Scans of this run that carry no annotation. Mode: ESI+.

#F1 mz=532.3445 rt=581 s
++++, above 50% of base peak	226.9563 / 530.5201
+++, 15-50%	133.0863 / 290.1275 / 351.2054 / 395.2267 / 395.7242 / 463.2611 / 521.8486 / 521.8740 / 529.3711 / 529.4553 / 529.8997 / 530.3831

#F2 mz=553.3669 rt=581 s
++++, above 50% of base peak	158.9696 / 216.9213 / 535.5430 / 550.6367
+++, 15-50%	200.9471 / 217.0063 / 226.9399 / 283.1207 / 287.1425 / 365.8723 / 418.1580 / 483.3723 / 551.3649 / 551.4057

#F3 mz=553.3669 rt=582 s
++++, above 50% of base peak	550.6281
+++, 15-50%	226.9496 / 232.1348 / 280.2130 / 488.3477 / 505.1864 / 509.5294 / 518.3391 / 527.9968 / 529.9875 / 550.3254 / 550.7222 / 550.8950 / 551.3475

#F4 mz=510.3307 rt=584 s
++++, above 50% of base peak	508.5795
++, 4-15%	122.0633 / 177.1069 / 256.2607 / 284.1002 / 284.8654 / 308.8975 / 360.9160 / 371.1754 / 413.2628 / 416.2493 / 464.3127 / 500.3655 / 507.8762

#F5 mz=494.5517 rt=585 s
++++, above 50% of base peak	177.1039 / 270.3176 / 271.9900 / 288.9202 / 378.6916 / 492.5446
+++, 15-50%	270.2797 / 280.2092 / 294.9504 / 383.7266 / 405.2996 / 469.7892 / 492.2990 / 492.8466

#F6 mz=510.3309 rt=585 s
++++, above 50% of base peak	508.5480 / 508.5782
++, 4-15%	133.0909 / 158.9648 / 185.1344 / 226.9475 / 329.2390 / 371.1659 / 420.1590 / 450.8322 / 492.5519 / 499.8375 / 507.5228 / 508.3092

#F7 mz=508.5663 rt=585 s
++++, above 50% of base peak	284.2921 / 306.8853 / 371.1632 / 492.4050 / 506.2953
+++, 15-50%	270.3109 / 271.3209 / 291.2339 / 296.3395 / 320.6843 / 410.4635 / 440.1231 / 444.2990 / 462.1747

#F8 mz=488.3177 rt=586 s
++++, above 50% of base peak	226.9511 / 486.3332
+++, 15-50%	219.0604 / 227.0362 / 235.1272 / 278.2143 / 351.1940 / 352.8924 / 355.0236 / 477.3472 / 484.1960 / 485.3371 / 485.3706 / 485.7911

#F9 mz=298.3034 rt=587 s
++++, above 50% of base peak	169.8785 / 172.1710 / 184.8881 / 202.1028 / 229.9598 / 233.9905 / 241.0682 / 249.9251 / 253.1155 / 278.2475 / 279.2175
+++, 15-50%	296.1833

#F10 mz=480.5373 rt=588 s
++++, above 50% of base peak	101.0570 / 152.0572 / 158.9248 / 158.9671 / 184.8882 / 191.1800 / 197.0264 / 235.0785 / 256.2913 / 279.1911 / 371.1789 / 442.3010 / 465.5177 / 478.3166

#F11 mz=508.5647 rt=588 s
++++, above 50% of base peak	232.1255 / 255.0759 / 256.2610 / 283.3257 / 285.2884 / 304.8990 / 371.1627 / 402.3650 / 417.2237 / 439.1472 / 464.5694 / 467.2667 / 492.5396 / 502.2252

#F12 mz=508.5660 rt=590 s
++++, above 50% of base peak	135.1374 / 207.0949 / 235.2035 / 242.2963 / 256.2619 / 257.2764 / 279.7032 / 306.8943 / 340.3541 / 367.3245 / 389.9688 / 463.9132 / 475.8347 / 491.5269

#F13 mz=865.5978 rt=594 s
++++, above 50% of base peak	158.9821 / 162.1387 / 226.9520 / 660.7951 / 728.7825 / 742.4992 / 746.7942 / 861.6734
+++, 15-50%	216.9213 / 288.9188 / 320.8548 / 388.8764 / 456.1705 / 457.8380

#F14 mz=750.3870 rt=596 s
++++, above 50% of base peak	709.3776
+++, 15-50%	710.3805 / 711.3803
++, 4-15%	226.9481 / 362.9219 / 694.3481 / 695.3488 / 712.3789
+, below 4%	679.4731 / 696.3469 / 709.5265 / 710.2551 / 713.3850 / 714.4027

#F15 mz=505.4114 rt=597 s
++++, above 50% of base peak	256.2653 / 503.4376
+++, 15-50%	95.0868 / 207.1776 / 235.1360 / 270.3112 / 321.8679 / 336.9262 / 348.7821 / 438.2418 / 443.7827 / 490.5384 / 503.2809 / 503.3286

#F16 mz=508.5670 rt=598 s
++++, above 50% of base peak	119.0826 / 226.9489 / 256.2626 / 306.8974 / 371.9565 / 506.5988
+++, 15-50%	136.0616 / 270.3119 / 277.1759 / 284.2947 / 320.8690 / 494.5833 / 504.5631 / 505.4453

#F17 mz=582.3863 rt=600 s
++++, above 50% of base peak	158.9647 / 214.1606 / 226.9517 / 230.9288 / 242.9248 / 244.9261 / 362.9131 / 378.8689 / 481.5495 / 514.8637 / 525.2458 / 551.7899 / 579.3158 / 579.8696

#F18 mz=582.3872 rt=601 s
++++, above 50% of base peak	58.9996 / 226.9523 / 243.1732 / 247.1298 / 272.1898 / 330.2393 / 330.7349 / 444.8606 / 511.3440 / 522.2635 / 553.3713 / 571.9291 / 579.4911 / 579.9323

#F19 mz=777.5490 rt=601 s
++++, above 50% of base peak	200.9556 / 226.9482 / 263.1239 / 301.1747 / 306.8958 / 307.8203 / 382.2696 / 386.2520 / 417.0181 / 441.2837 / 709.0518 / 774.3574 / 775.8780
+++, 15-50%	173.0203

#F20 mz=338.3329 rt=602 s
++++, above 50% of base peak	151.1479 / 303.3003 / 321.3164
+++, 15-50%	111.1148 / 128.1112 / 132.9831 / 170.1584 / 184.1661 / 195.2036 / 226.2193 / 251.2445 / 254.2849 / 265.2553 / 268.2606

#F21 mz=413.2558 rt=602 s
++++, above 50% of base peak	411.4791
+++, 15-50%	109.1027 / 149.1317 / 157.1610 / 171.0240 / 184.9042 / 204.0989 / 301.1380 / 347.1603 / 371.1506 / 396.3441 / 398.4266 / 410.3705 / 410.4723

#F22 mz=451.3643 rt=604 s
++++, above 50% of base peak	158.9646 / 207.1805 / 208.0377 / 242.2835 / 243.9402 / 385.1749 / 409.0170 / 410.3018 / 411.2051 / 437.4134 / 449.2783
+++, 15-50%	249.2898 / 257.3016 / 432.8435

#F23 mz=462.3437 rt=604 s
++++, above 50% of base peak	158.9646 / 184.8906 / 223.0064 / 226.9541 / 242.2773 / 252.8842 / 253.2292 / 256.9570 / 322.8576 / 348.0579 / 402.3295 / 424.2838 / 441.7270 / 445.1923

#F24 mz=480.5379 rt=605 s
++++, above 50% of base peak	256.3002 / 279.1937 / 396.2605 / 413.2581
+++, 15-50%	228.2667 / 242.2789 / 433.8249 / 434.8616 / 444.3150 / 478.3217

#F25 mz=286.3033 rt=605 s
++++, above 50% of base peak	284.2951
++, 4-15%	95.0867 / 217.8601 / 221.9971 / 274.3376 / 284.1394

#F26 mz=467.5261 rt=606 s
++++, above 50% of base peak	163.0420 / 321.8678 / 329.2404 / 334.0142 / 387.1949 / 413.2774 / 448.8563 / 464.3672 / 465.3091
+++, 15-50%	209.9967 / 242.2797 / 265.9621 / 420.8192 / 423.2432

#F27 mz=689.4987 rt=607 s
++++, above 50% of base peak	261.1797 / 313.2129 / 420.8886 / 449.3386 / 673.5797
+++, 15-50%	205.0977 / 226.9548 / 237.1019 / 264.9280 / 322.2999 / 417.3771 / 423.3229 / 532.8572 / 620.9261

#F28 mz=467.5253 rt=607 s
++++, above 50% of base peak	133.9785 / 144.9239 / 157.0711 / 158.9631 / 184.8905 / 205.7993 / 252.8650 / 269.2138 / 317.2048 / 355.0679 / 464.5125 / 465.3534 / 465.7870 / 465.8729

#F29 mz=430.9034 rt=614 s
++++, above 50% of base peak	226.9533
+++, 15-50%	158.9650 / 429.3152
++, 4-15%	149.0420 / 159.9700 / 227.9577 / 294.9335 / 307.2277 / 320.9245 / 321.3012 / 362.9265 / 388.7949 / 393.3792 / 428.2297

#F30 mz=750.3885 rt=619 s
++++, above 50% of base peak	709.3793
+++, 15-50%	710.3833 / 711.3792 / 712.3823
+, below 4%	693.3477 / 694.3492 / 713.3860

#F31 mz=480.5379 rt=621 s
++++, above 50% of base peak	90.8960 / 101.0605 / 133.0997 / 197.0757 / 207.1799 / 228.2660 / 254.2807 / 273.0202 / 343.1309 / 343.2108 / 371.1923 / 413.1024

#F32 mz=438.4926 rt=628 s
++++, above 50% of base peak	301.1657 / 329.2372 / 357.1530 / 362.9196 / 371.1653
+++, 15-50%	185.8949 / 198.2280 / 243.9796 / 260.8877 / 301.2008 / 305.9333 / 341.3551 / 372.1701 / 411.2921

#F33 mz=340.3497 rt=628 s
++++, above 50% of base peak	127.8901 / 184.8952 / 200.8617 / 235.0313 / 240.9834 / 270.9656 / 293.2086 / 320.3655 / 325.7910 / 338.3419

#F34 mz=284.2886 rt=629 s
++++, above 50% of base peak	158.9592 / 158.9767 / 243.8868 / 268.9651

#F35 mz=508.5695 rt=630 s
++++, above 50% of base peak	132.9874 / 205.7903 / 226.9521 / 256.2661 / 270.3142 / 373.8654 / 439.1433 / 489.8279 / 505.8412
+++, 15-50%	257.2668 / 306.8948 / 414.7827 / 442.1566 / 442.8583

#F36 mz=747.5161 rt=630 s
++++, above 50% of base peak	709.3810
+++, 15-50%	710.3839 / 711.3820
++, 4-15%	693.3502
+, below 4%	694.3560 / 712.3834

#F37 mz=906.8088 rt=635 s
++++, above 50% of base peak	226.9506
+++, 15-50%	494.5697 / 634.8875
++, 4-15%	158.9656 / 235.1288 / 361.0108 / 362.9321 / 416.8667 / 430.9173 / 498.8978 / 566.8856 / 702.8653 / 770.8588 / 774.5464

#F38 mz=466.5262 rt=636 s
++++, above 50% of base peak	158.9697 / 159.9714 / 226.9546 / 232.1935 / 242.2853 / 249.2162 / 271.1324 / 283.1896 / 314.1205 / 352.8015 / 369.3842 / 371.0726 / 463.7729 / 464.7848

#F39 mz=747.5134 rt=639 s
++++, above 50% of base peak	709.3809
+++, 15-50%	710.3853 / 711.3804
+, below 4%	279.1919 / 693.3503 / 712.3828

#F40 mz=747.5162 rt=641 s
++++, above 50% of base peak	709.3799
+++, 15-50%	710.3821 / 711.3797
++, 4-15%	747.5264
+, below 4%	226.9504 / 279.1935 / 693.3478 / 712.3783

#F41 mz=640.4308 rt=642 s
++++, above 50% of base peak	226.9514 / 336.9243 / 355.2533 / 371.8274 / 637.9643
+++, 15-50%	136.1119 / 195.0995 / 200.9496 / 204.1430 / 277.1743 / 301.2100 / 620.7687 / 637.3421 / 638.4516

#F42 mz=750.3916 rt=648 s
++++, above 50% of base peak	709.3776 / 711.3775
+++, 15-50%	710.3796 / 712.3781 / 747.5251
++, 4-15%	279.1909 / 693.3455 / 713.3877 / 748.5301
+, below 4%	226.9522 / 280.1962 / 491.3241 / 750.3995

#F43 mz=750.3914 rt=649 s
++++, above 50% of base peak	709.3774
+++, 15-50%	710.3821 / 711.3796 / 712.3809 / 747.5276
++, 4-15%	279.1942 / 748.5311
+, below 4%	226.9522 / 280.1953 / 491.3232 / 693.3427 / 713.3807

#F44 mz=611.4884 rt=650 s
++++, above 50% of base peak	200.9470 / 226.9490 / 242.9292 / 282.2806 / 352.2325 / 354.2295 / 362.9251 / 472.8898 / 520.6735 / 540.8936 / 541.2916 / 582.1243 / 609.4769 / 609.7466

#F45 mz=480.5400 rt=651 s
++++, above 50% of base peak	107.9655 / 158.9762 / 160.9291 / 185.8947 / 226.9585 / 242.2840 / 243.9467 / 256.2638 / 257.2235 / 386.7819 / 391.8228 / 442.3091 / 443.2271 / 463.5071

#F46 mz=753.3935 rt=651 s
++++, above 50% of base peak	709.3792 / 710.3822 / 711.3791
+++, 15-50%	712.3826
++, 4-15%	694.3572 / 713.3875 / 749.5292 / 750.5266 / 751.5302
+, below 4%	207.1707 / 315.0592 / 442.8166 / 653.3115 / 693.3480

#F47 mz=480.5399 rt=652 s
++++, above 50% of base peak	106.0740 / 204.8264 / 256.3033 / 284.2928 / 324.3705 / 412.9970 / 425.2706 / 441.3052 / 444.2381 / 455.7866 / 457.2661 / 477.2579 / 477.3012 / 478.2763

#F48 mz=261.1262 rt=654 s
++++, above 50% of base peak	58.9139 / 121.9482 / 164.1232 / 177.0846 / 178.9847 / 188.9871 / 190.9857 / 200.0675 / 219.0948 / 219.1449 / 241.2772 / 259.0240 / 259.1557 / 259.2942

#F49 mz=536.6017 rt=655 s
++++, above 50% of base peak	158.9620 / 182.8954 / 213.1502 / 255.2836 / 266.2463 / 298.6780 / 325.8156 / 336.9203 / 398.8212 / 457.3289 / 499.2632 / 520.5636 / 533.3326 / 534.5980

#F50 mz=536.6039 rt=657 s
++++, above 50% of base peak	536.6088
++, 4-15%	113.0410 / 251.2070 / 254.2798 / 282.2925 / 285.3335 / 345.2458 / 369.1602 / 371.1624 / 403.0703 / 453.8026 / 520.5915 / 534.2623 / 534.4555

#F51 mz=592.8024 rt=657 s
++++, above 50% of base peak	317.2101
+++, 15-50%	184.8911 / 186.0266 / 216.9248 / 253.8748 / 309.2170 / 310.3088 / 317.0525 / 318.2121 / 320.8587 / 338.8353 / 388.8492 / 457.8324 / 519.4694

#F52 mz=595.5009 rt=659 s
++++, above 50% of base peak	595.5057
+++, 15-50%	317.2100
++, 4-15%	158.9633 / 184.8858 / 185.8845 / 226.9552 / 252.8757 / 268.2962 / 318.2164 / 388.8429 / 493.5538
+, below 4%	283.3405 / 329.2512 / 593.8779

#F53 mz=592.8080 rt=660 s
++++, above 50% of base peak	317.2093
+++, 15-50%	318.2126
++, 4-15%	184.8905 / 228.9641 / 253.8693 / 310.2463 / 320.8603 / 340.3627 / 388.8538 / 456.8446 / 457.8392 / 469.9199 / 494.5666 / 590.3984

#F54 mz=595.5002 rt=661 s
++++, above 50% of base peak	595.5054
+++, 15-50%	317.2094
++, 4-15%	158.9666 / 184.8914 / 226.9519 / 310.3097 / 318.2153 / 494.5690 / 525.2806 / 593.6262
+, below 4%	239.1494 / 336.2493 / 362.9307 / 388.8447

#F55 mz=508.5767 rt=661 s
++++, above 50% of base peak	508.5804
++, 4-15%	111.0418 / 135.9274 / 217.0939 / 226.9513 / 256.2628 / 328.3963 / 371.1630 / 393.0449 / 504.8372 / 505.3258 / 505.4812 / 506.4748 / 506.5603

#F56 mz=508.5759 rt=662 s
++++, above 50% of base peak	226.9498 / 255.2845 / 306.8930 / 371.1667 / 439.1540 / 440.1512 / 506.5574
+++, 15-50%	187.8268 / 254.2777 / 266.2894 / 376.2114 / 381.2920 / 499.1623 / 506.5225

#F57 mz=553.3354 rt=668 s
++++, above 50% of base peak	497.2788
+++, 15-50%	498.2815
++, 4-15%	441.2158 / 442.2206 / 499.2845 / 550.6245 / 551.6335 / 553.3426
+, below 4%	314.3488 / 362.9268 / 515.2833 / 550.3734 / 551.3325 / 551.7117

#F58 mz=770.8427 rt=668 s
++++, above 50% of base peak	226.9507
+++, 15-50%	158.9672 / 362.9257 / 430.9124 / 498.9022
++, 4-15%	96.0969 / 159.9647 / 299.2015 / 363.9283 / 566.8823 / 567.8915 / 634.8797 / 767.7326 / 770.8458

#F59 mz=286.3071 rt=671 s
++++, above 50% of base peak	286.3106
++, 4-15%	66.0207 / 101.0617 / 144.1043 / 162.1370 / 215.8886 / 229.1972 / 240.2287 / 242.8417 / 243.8816 / 245.8775 / 269.3024 / 284.1733 / 284.3313

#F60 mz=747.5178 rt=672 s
++++, above 50% of base peak	709.3782
+++, 15-50%	158.9625 / 226.9511 / 710.3838 / 711.3722 / 747.5258
++, 4-15%	126.9438 / 336.9294 / 362.9194 / 430.9315 / 511.0110 / 709.4744 / 744.8286 / 745.8394

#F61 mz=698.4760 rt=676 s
++++, above 50% of base peak	226.9511
+++, 15-50%	158.9633 / 430.9142 / 566.8849
++, 4-15%	252.8783 / 326.8636 / 362.9665 / 456.8673 / 490.8682 / 498.8930 / 531.3370 / 562.9270 / 634.8702 / 664.4309

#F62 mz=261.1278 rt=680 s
++++, above 50% of base peak	261.1303
++, 4-15%	102.9996 / 113.0541 / 188.9835 / 192.1340 / 210.8842 / 223.1057 / 243.1589 / 258.2804 / 259.1349 / 259.1925

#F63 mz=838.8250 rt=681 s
++++, above 50% of base peak	226.9508
+++, 15-50%	362.9282 / 430.9139 / 566.8885 / 573.2824 / 634.8733 / 702.8647
++, 4-15%	122.0682 / 158.9673 / 204.1848 / 269.2372 / 294.9438 / 498.9088 / 835.5796

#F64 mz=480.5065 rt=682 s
++++, above 50% of base peak	480.5124
++, 4-15%	256.2613 / 284.2967
+, below 4%	77.0021 / 226.9527 / 228.2319 / 257.2669 / 265.8554 / 369.0990 / 371.1573 / 415.0141 / 437.3501 / 478.2796 / 478.5354

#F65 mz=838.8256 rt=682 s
++++, above 50% of base peak	226.9503
+++, 15-50%	430.9131 / 566.8846 / 702.8588
++, 4-15%	90.9750 / 158.9649 / 228.9531 / 232.9082 / 294.9407 / 362.9268 / 498.9062 / 573.2687 / 634.8739 / 770.8512

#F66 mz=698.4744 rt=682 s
++++, above 50% of base peak	226.9507 / 430.9128 / 566.8830
+++, 15-50%	158.9627 / 362.9268 / 498.8989 / 513.5904 / 626.4052 / 634.8633 / 695.9962 / 696.5947 / 696.6457
++, 4-15%	227.9486 / 431.9146

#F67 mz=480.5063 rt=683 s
++++, above 50% of base peak	256.2639
+++, 15-50%	228.2294 / 257.2643 / 284.2922 / 414.2687 / 441.2964 / 477.3098
++, 4-15%	144.1329 / 174.9396 / 242.9316 / 254.1486 / 306.9378 / 369.1947 / 458.9151

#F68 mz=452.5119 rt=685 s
++++, above 50% of base peak	452.5180
++, 4-15%	188.0376 / 205.0471 / 228.2373 / 239.1905 / 242.2809 / 317.1660 / 354.8056 / 368.9539 / 371.1510 / 376.7882 / 385.1793 / 413.2745 / 449.3619

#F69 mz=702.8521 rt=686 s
++++, above 50% of base peak	158.9642 / 226.9500 / 430.9124 / 698.9849 / 699.4858
+++, 15-50%	362.9247 / 498.8968 / 566.8823 / 669.9724 / 698.4839 / 699.9899
++, 4-15%	420.8845 / 431.9233 / 700.4914

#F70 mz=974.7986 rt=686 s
++++, above 50% of base peak	226.9510 / 494.5656
+++, 15-50%	362.9275 / 495.5665 / 702.8542 / 703.8674 / 770.8356 / 838.8353
++, 4-15%	363.9340 / 430.9128 / 498.9028 / 634.8805 / 906.8384 / 971.6237

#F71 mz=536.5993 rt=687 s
++++, above 50% of base peak	128.9536 / 133.0965 / 199.0008 / 226.9521 / 283.3113 / 284.2954 / 285.2916 / 295.1966 / 297.3371 / 489.8015 / 499.0535 / 533.3435 / 533.8123 / 534.6197

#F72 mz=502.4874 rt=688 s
++++, above 50% of base peak	502.4948
++, 4-15%	158.9622 / 226.9494 / 320.8622 / 362.9264 / 500.5193
+, below 4%	227.9525 / 228.9604 / 256.9516 / 301.1728 / 322.8656 / 333.1975 / 388.8969 / 411.0080

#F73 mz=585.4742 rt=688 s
++++, above 50% of base peak	108.0810 / 155.1679 / 226.9545 / 267.9334 / 303.2293 / 311.9283 / 329.2538 / 362.9863 / 376.1367 / 483.5479 / 582.4014 / 582.8978 / 583.4860 / 583.5414

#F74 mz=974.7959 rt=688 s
++++, above 50% of base peak	494.5653
+++, 15-50%	226.9547 / 362.9271 / 430.9161 / 495.5674
++, 4-15%	294.9396 / 431.9213 / 498.9046 / 566.8933 / 634.8740 / 702.8680 / 838.8409 / 839.8527 / 906.8154

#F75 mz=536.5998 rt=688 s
++++, above 50% of base peak	65.9643 / 129.9296 / 284.3299 / 285.3330 / 324.3798 / 336.9271 / 353.3650 / 441.3135 / 453.7928 / 532.8575 / 533.3494 / 533.4907 / 534.3466 / 534.6826

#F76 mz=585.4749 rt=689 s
++++, above 50% of base peak	108.0799 / 226.9475 / 362.9273 / 521.1509 / 582.6230 / 582.8968 / 583.4125
+++, 15-50%	122.0554 / 158.9633 / 242.9202 / 243.9484 / 281.2491 / 357.2851 / 582.4087

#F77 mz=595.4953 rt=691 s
++++, above 50% of base peak	317.2091
+++, 15-50%	158.9625 / 220.0612 / 226.9520 / 294.9377 / 311.2912 / 318.2138 / 319.2119 / 320.8608 / 362.9236 / 430.9227
++, 4-15%	283.2764 / 593.4523 / 593.4943

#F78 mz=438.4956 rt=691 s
++++, above 50% of base peak	214.2526 / 371.1588
+++, 15-50%	53.9799 / 176.0053 / 227.1754 / 252.8762 / 254.8768 / 301.1713 / 322.8520 / 349.8547 / 369.1659 / 373.1523 / 376.9444 / 436.4124

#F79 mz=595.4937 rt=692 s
++++, above 50% of base peak	317.2054
+++, 15-50%	158.9659 / 226.9510 / 318.2131
++, 4-15%	144.0764 / 254.2864 / 309.3320 / 341.3582 / 492.5460 / 558.5558 / 562.3586 / 578.6312 / 592.6581 / 593.4284

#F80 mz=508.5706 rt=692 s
++++, above 50% of base peak	270.3153 / 371.1632 / 439.1544 / 464.5133 / 506.5625
+++, 15-50%	232.1388 / 240.2608 / 271.3190 / 296.7897 / 372.3154 / 462.5094 / 469.3240 / 490.5312 / 506.5327

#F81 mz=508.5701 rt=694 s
++++, above 50% of base peak	158.9645 / 270.3171 / 371.1665 / 439.1453 / 502.6866 / 506.5638
+++, 15-50%	271.7887 / 386.2862 / 441.3202 / 471.0917 / 472.7602 / 486.2628 / 505.5468 / 506.2306

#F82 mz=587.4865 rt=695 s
++++, above 50% of base peak	585.4832
+++, 15-50%	158.0198 / 226.9503 / 242.9244 / 329.2459 / 330.2545 / 453.1317
++, 4-15%	176.0799 / 216.9267 / 240.7800 / 263.1071 / 296.3452 / 331.2663 / 554.3721

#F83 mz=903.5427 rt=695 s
++++, above 50% of base peak	226.9528 / 362.9272
+++, 15-50%	158.9641 / 294.9385 / 430.9102 / 634.8741 / 702.8677 / 770.8436 / 886.5519
++, 4-15%	265.9713 / 498.9203 / 575.2635 / 826.5329 / 901.6962

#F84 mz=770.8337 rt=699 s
++++, above 50% of base peak	226.9532 / 430.9122 / 498.9019 / 566.8903
+++, 15-50%	158.9656 / 362.9274 / 634.8803 / 702.8559
++, 4-15%	227.9558 / 494.5669 / 496.4699 / 767.5811 / 767.7349 / 768.5960

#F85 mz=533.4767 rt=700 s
++++, above 50% of base peak	226.9519
+++, 15-50%	158.9661 / 197.9822 / 284.2902 / 362.9174 / 430.9113 / 453.7849 / 489.8289 / 530.5215 / 531.3450 / 531.3856 / 531.4799 / 531.5425 / 531.8652

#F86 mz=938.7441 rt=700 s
++++, above 50% of base peak	226.9499
+++, 15-50%	498.9051 / 634.8815 / 702.8597
++, 4-15%	96.1178 / 207.0972 / 227.9600 / 238.2337 / 294.9463 / 362.9277 / 430.9114 / 647.8876 / 661.4709 / 700.2830

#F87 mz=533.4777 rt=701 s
++++, above 50% of base peak	226.9523
+++, 15-50%	213.1105 / 216.9210 / 227.9599 / 228.1492 / 291.7970 / 294.9320 / 307.8058 / 322.1495 / 331.0203 / 496.8199 / 530.5260 / 531.3906 / 531.4769

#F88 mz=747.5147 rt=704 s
++++, above 50% of base peak	709.3802 / 710.3842
+++, 15-50%	693.3436 / 711.3806 / 744.8365 / 745.8470
++, 4-15%	221.1172 / 227.9568 / 240.2740 / 456.8366 / 487.1895 / 495.5656 / 578.2506 / 695.3555

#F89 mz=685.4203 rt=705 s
++++, above 50% of base peak	226.9491
+++, 15-50%	115.1098 / 128.0567 / 146.1188 / 158.9627 / 290.2148 / 362.9236 / 380.2403 / 427.3043 / 651.8427 / 661.6638 / 681.1109 / 682.5668 / 683.4293

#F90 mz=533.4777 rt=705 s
++++, above 50% of base peak	226.9518 / 284.2952 / 533.4849
+++, 15-50%	143.8523 / 158.9634 / 239.1092 / 277.1784 / 301.1737 / 310.9693 / 471.7956 / 507.7805 / 512.7607 / 530.3765 / 530.5245

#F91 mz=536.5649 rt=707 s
++++, above 50% of base peak	284.2966
+++, 15-50%	158.9613 / 221.9784 / 264.2698 / 270.3104 / 285.3023 / 290.9029 / 459.5320 / 466.2360 / 494.5279 / 509.4491 / 533.4898 / 534.5060 / 534.8455

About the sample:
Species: Cyanobacteria
MS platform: maXis
Preparation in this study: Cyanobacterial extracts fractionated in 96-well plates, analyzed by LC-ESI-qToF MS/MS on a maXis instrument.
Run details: method: LC-ESI-qToF MS/MS, maXis
Dataset: Cyanobacteria
